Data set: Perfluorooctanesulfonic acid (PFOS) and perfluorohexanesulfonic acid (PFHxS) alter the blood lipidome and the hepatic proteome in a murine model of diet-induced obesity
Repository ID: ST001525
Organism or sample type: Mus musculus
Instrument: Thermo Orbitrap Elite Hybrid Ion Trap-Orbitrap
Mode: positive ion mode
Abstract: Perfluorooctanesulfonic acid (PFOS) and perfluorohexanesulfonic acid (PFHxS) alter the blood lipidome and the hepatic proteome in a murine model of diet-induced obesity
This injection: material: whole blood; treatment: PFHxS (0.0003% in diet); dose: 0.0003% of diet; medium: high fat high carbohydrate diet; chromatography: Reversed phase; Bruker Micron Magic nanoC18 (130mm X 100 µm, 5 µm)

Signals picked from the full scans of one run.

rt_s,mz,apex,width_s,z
2183,395.063,5.8e3,89,-
2183,577.123,5.6e3,17,1
2183,767.152,5.0e3,15,-
2183,776.230,4.9e3,15,1
2183,365.284,4.9e3,91,-
2183,781.185,4.9e3,15,1
2183,397.256,4.8e3,12,-
2183,383.149,4.8e3,12,-
2183,417.017,4.7e3,97,-
2183,603.155,4.6e3,26,1
2183,631.191,4.5e3,17,-
2183,529.137,4.3e3,228,-
2183,537.148,4.2e3,15,-
2183,379.122,4.1e3,85,-
2183,619.096,4.1e3,30,1
2183,385.235,4.0e3,44,-
2183,419.276,4.0e3,26,-
2183,575.103,4.0e3,27,-
2183,439.125,3.6e3,88,-
2183,790.556,3.4e3,26,-
2183,401.267,3.3e3,93,-
2183,381.315,3.2e3,77,-
2183,413.058,3.1e3,24,-
2183,362.913,3.1e3,74,3
2183,395.259,3.1e3,77,-
2183,496.339,3.0e3,85,-
2183,400.343,3.0e3,77,-
2183,370.295,3.0e3,24,-
2183,395.099,2.9e3,125,-
2183,529.046,2.9e3,35,-
2183,377.230,2.8e3,60,-
2183,379.086,2.8e3,26,-
2183,710.146,2.8e3,26,-
2183,545.114,2.7e3,26,-
2183,585.374,2.6e3,78,-
2183,480.309,2.6e3,42,-
2183,375.251,2.6e3,33,-
2183,402.020,2.6e3,226,-
2183,457.044,2.5e3,122,-
2183,383.296,2.5e3,30,-
